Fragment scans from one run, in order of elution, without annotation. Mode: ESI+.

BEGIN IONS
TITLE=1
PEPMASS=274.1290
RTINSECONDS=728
131.084 12
134.110 9
141.979 8
244.118 16
245.117 10
246.129 8
247.206 9
256.207 8
256.267 8
259.139 100
END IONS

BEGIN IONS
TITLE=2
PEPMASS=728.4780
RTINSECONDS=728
278.067 10
397.005 7
481.260 20
484.370 9
646.986 12
694.360 8
694.441 33
694.945 30
695.971 10
728.478 100
END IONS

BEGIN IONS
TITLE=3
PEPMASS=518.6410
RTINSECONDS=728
166.121 69
250.114 81
259.180 97
266.062 67
281.207 92
335.223 92
397.306 72
460.337 100
501.328 100
502.429 78
END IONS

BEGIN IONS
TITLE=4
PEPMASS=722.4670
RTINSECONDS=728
262.194 1
299.881 2
361.217 2
574.610 2
650.443 2
668.369 1
693.471 2
694.428 3
694.456 6
722.478 100
END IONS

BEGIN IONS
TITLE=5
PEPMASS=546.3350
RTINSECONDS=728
235.138 30
241.139 27
247.093 24
259.131 23
321.852 28
364.255 100
438.299 59
464.182 28
517.325 30
520.335 52
END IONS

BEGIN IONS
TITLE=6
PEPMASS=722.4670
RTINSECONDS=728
125.066 55
136.132 78
444.342 72
514.563 72
562.906 100
593.337 55
627.304 53
672.936 55
694.445 69
694.930 97
END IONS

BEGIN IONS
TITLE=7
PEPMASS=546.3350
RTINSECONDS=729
179.076 85
285.260 68
326.824 43
350.312 55
367.037 43
415.070 43
475.967 55
492.339 95
495.823 100
511.292 45
END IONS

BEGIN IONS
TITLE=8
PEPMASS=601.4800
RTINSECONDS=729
213.118 17
244.106 16
264.166 100
285.255 13
495.011 47
541.449 16
560.176 15
562.311 17
568.388 42
585.336 14
END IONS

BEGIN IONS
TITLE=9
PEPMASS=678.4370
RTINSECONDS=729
73.069 41
117.089 62
175.136 46
177.117 58
239.235 51
262.131 38
537.474 75
548.357 60
628.437 100
650.411 78
END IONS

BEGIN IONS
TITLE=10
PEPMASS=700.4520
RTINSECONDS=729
145.082 35
412.306 34
537.475 28
561.387 32
591.871 34
655.329 28
658.898 39
672.439 50
672.464 45
672.928 100
END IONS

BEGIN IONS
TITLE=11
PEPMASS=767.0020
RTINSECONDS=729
232.166 2
272.252 2
368.292 2
563.744 5
580.378 6
636.389 3
708.379 5
750.454 6
751.276 3
767.007 100
END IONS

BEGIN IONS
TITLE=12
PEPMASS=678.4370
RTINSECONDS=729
142.163 35
177.122 44
218.105 91
367.193 43
397.249 81
636.398 38
645.394 86
650.407 57
650.426 100
650.923 76
END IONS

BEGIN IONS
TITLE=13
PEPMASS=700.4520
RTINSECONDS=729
230.083 20
260.138 17
272.801 19
278.205 45
339.247 49
631.311 19
651.406 18
665.302 17
672.435 100
672.944 35
END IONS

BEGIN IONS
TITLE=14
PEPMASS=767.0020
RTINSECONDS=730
314.088 6
425.306 7
498.367 5
538.318 4
598.357 5
607.502 5
650.915 5
708.489 10
744.493 6
767.005 100
END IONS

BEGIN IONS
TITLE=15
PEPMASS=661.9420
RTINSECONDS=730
240.230 29
281.188 19
492.279 19
603.353 29
620.299 28
628.404 71
628.425 100
628.905 62
628.940 43
629.411 28
END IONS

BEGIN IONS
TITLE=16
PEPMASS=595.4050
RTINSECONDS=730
81.070 36
139.917 55
144.075 100
207.068 78
220.075 35
273.109 44
301.299 86
367.194 42
436.376 36
559.437 42
END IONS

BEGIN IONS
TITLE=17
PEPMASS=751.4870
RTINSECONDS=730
187.099 45
321.988 47
345.243 100
459.160 67
561.403 63
583.377 45
610.986 55
650.421 50
663.457 48
705.415 83
END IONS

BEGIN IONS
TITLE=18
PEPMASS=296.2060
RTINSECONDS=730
157.083 35
185.123 42
186.132 64
187.163 44
210.133 100
213.098 32
238.160 53
252.210 27
280.121 58
296.205 82
END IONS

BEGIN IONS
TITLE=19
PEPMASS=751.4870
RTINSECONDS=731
156.180 5
219.173 5
283.954 5
387.258 6
633.594 5
649.982 9
715.445 6
728.792 5
743.471 9
751.497 100
END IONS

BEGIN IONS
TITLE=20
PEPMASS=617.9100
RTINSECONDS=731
89.063 31
117.084 19
144.079 37
285.129 22
358.346 31
399.289 24
489.241 24
583.396 21
584.395 99
584.888 100
END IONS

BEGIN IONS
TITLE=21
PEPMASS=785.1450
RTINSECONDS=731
215.153 5
221.085 4
257.246 8
347.191 5
638.768 5
729.789 5
742.401 7
744.981 5
754.500 4
785.140 100
END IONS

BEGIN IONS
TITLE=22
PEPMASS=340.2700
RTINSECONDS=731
71.086 43
81.073 51
109.104 68
111.048 43
123.123 100
176.108 56
253.087 40
257.129 49
298.320 40
299.254 44
END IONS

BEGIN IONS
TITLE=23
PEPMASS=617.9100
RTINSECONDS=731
133.097 26
335.194 22
485.349 22
582.415 36
583.377 23
583.891 61
584.377 47
584.407 100
584.877 86
601.372 20
END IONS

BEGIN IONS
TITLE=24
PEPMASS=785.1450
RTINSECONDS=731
83.086 5
411.041 5
463.766 8
534.056 9
574.110 5
660.503 5
701.964 5
735.283 5
744.472 12
785.150 100
END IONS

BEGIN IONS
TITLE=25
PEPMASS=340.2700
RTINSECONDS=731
97.070 100
131.084 33
145.064 30
169.072 65
178.066 62
179.116 63
208.984 59
231.127 32
253.202 32
301.074 44
END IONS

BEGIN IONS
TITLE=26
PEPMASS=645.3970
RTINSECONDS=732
156.149 87
303.153 62
385.203 71
447.395 64
477.198 100
493.296 62
533.192 89
534.049 78
600.245 58
630.596 56
END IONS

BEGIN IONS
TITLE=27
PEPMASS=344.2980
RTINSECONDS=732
85.106 10
109.027 8
141.075 8
174.129 9
201.890 7
234.105 12
278.161 7
314.193 8
315.298 8
344.297 100
END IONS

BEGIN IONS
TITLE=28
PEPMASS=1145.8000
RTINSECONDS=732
422.237 29
590.093 28
721.509 33
760.715 41
762.508 26
848.899 29
869.020 47
939.005 100
1096.887 29
1105.958 36
END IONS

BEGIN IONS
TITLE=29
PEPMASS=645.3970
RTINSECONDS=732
59.050 51
59.054 44
81.041 100
223.149 43
278.147 44
293.329 52
340.177 70
361.221 43
585.382 49
589.195 84
END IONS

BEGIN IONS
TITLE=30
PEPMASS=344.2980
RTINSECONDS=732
95.049 69
116.058 67
196.103 87
216.110 72
217.116 64
230.195 95
255.241 87
289.160 64
326.255 100
327.251 100
END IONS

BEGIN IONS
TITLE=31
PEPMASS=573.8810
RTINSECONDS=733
59.050 45
99.088 41
135.110 56
144.083 47
378.180 62
442.341 42
447.223 49
540.336 45
540.355 100
540.838 86
END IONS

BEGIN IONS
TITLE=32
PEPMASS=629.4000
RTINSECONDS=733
123.953 61
239.145 32
265.142 54
384.220 100
387.330 36
461.294 36
467.337 38
518.812 40
546.720 45
569.851 35
END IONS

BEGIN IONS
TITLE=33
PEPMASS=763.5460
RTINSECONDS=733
140.078 3
229.159 3
351.333 7
398.279 5
417.241 5
465.160 3
510.913 4
704.420 4
714.251 3
763.555 100
END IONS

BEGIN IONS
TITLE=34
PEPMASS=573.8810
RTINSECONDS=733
265.135 61
270.065 42
308.200 83
312.982 73
329.011 56
365.189 47
368.844 44
455.334 49
540.343 98
540.865 100
END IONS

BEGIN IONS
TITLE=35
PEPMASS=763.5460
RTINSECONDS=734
309.124 21
457.437 19
473.287 23
486.531 30
540.377 45
664.169 27
717.425 32
726.100 22
733.302 22
742.002 100
END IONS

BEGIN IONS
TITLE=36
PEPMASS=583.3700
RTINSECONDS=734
327.208 31
388.278 35
389.070 29
445.088 43
498.024 31
548.621 100
561.352 32
END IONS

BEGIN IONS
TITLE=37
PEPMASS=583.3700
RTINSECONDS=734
133.091 63
293.158 33
326.132 37
420.514 49
448.215 62
491.293 36
520.447 34
532.376 100
542.240 37
548.604 66
END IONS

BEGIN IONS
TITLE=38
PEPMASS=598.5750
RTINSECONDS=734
142.946 2
352.391 2
402.847 2
434.473 100
434.506 2
435.475 22
485.682 2
500.495 3
540.378 2
580.581 2
END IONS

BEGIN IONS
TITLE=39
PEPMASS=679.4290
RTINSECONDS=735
189.104 63
197.049 51
325.131 55
330.346 53
355.056 100
455.999 57
474.857 53
484.991 63
505.344 73
638.377 63
END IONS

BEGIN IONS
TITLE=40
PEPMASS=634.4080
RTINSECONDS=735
145.127 41
175.141 39
299.138 52
361.012 73
454.843 59
506.300 52
529.301 39
578.296 100
616.075 71
616.511 52
END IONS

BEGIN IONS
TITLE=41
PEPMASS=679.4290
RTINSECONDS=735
107.088 45
131.066 36
197.124 72
545.434 100
556.864 43
566.137 46
598.481 49
618.442 50
649.262 37
651.376 38
END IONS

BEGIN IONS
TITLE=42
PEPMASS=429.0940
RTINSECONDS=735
133.103 86
147.061 44
179.105 42
180.103 42
193.198 42
326.991 61
342.880 49
371.267 42
389.272 78
389.294 100
END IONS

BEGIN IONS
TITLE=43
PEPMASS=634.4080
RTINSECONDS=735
115.074 67
175.133 87
291.103 76
318.979 48
388.329 52
430.080 50
534.032 52
553.945 100
612.377 67
616.061 81
END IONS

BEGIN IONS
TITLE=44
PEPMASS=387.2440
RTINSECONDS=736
107.057 76
129.071 72
148.038 74
173.148 72
175.156 100
194.094 86
229.087 78
229.107 88
235.153 78
346.286 92
END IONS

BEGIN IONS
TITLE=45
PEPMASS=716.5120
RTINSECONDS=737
231.166 2
280.264 2
308.314 3
383.467 2
524.687 3
575.505 100
575.540 5
576.506 14
576.527 21
627.412 2
END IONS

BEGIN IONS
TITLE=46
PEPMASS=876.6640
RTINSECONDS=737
133.084 15
177.113 13
221.138 24
357.355 23
441.268 13
485.304 22
715.825 25
859.626 27
860.118 14
876.653 100
END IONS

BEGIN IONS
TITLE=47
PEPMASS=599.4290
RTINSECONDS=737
161.125 22
205.090 25
223.886 35
254.250 27
356.139 24
415.261 36
435.464 27
435.483 100
516.312 21
558.475 29
END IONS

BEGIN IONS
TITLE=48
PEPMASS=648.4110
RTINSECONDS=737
117.036 3
215.115 3
341.225 4
401.282 4
468.869 3
489.393 3
533.335 3
551.441 3
575.296 3
648.418 100
END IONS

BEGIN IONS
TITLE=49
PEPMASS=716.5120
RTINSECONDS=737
83.089 2
323.228 2
369.232 3
461.519 2
559.362 3
560.377 2
575.505 100
576.505 42
576.535 13
577.607 3
END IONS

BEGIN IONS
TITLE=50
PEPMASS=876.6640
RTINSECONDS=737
113.136 7
133.080 7
177.115 11
219.118 8
221.144 7
309.188 7
357.341 9
792.413 12
859.638 7
876.669 100
END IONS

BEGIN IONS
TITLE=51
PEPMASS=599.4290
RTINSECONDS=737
226.960 42
285.136 40
301.154 47
371.942 66
434.473 72
435.473 59
487.193 35
490.789 32
508.354 31
581.432 100
END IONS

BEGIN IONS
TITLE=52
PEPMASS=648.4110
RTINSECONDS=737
393.070 31
499.847 36
523.332 38
535.649 46
547.828 35
583.416 32
612.397 34
612.419 100
612.914 46
616.482 59
END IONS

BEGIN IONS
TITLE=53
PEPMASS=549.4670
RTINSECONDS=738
95.085 71
97.112 41
109.102 92
121.102 27
123.122 41
135.116 47
137.134 27
149.135 29
237.221 64
239.245 100
END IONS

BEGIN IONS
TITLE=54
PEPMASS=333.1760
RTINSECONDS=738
177.071 65
204.977 65
220.121 76
221.134 70
231.202 89
262.138 89
263.146 100
265.153 68
287.148 73
315.183 70
END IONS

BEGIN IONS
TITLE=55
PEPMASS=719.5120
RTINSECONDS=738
115.078 67
145.069 67
317.887 100
417.190 64
422.991 69
484.376 72
577.501 90
578.509 67
674.188 64
688.484 77
END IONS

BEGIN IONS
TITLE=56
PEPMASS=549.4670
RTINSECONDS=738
95.090 100
97.101 91
109.103 33
123.116 46
136.125 29
219.210 31
237.222 75
239.231 68
239.245 53
531.866 56
END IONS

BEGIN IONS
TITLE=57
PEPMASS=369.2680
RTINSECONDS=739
105.073 61
111.122 61
161.067 57
168.044 75
180.085 59
203.177 59
207.114 64
329.031 59
352.226 100
353.231 66
END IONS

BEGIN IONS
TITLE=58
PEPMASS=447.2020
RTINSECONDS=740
100.120 6
171.004 10
183.109 7
219.223 6
247.170 6
263.216 7
299.131 30
407.233 13
411.251 100
412.254 31
END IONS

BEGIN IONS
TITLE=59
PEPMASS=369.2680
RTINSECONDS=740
120.091 84
157.109 71
179.107 58
194.091 67
221.115 100
223.161 93
267.160 98
316.178 69
323.232 96
352.229 71
END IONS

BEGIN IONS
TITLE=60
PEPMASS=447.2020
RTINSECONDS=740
195.176 10
235.141 11
299.139 14
300.132 16
301.143 18
407.200 15
407.247 13
411.250 100
411.268 30
412.246 23
END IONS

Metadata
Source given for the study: cover crops
Preparation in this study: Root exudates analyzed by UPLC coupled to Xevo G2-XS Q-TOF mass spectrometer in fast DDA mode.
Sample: material: root exudate
Dataset: CoverCrop RootExudates LCMS/MS DDA
Tags: cover crops
MassIVE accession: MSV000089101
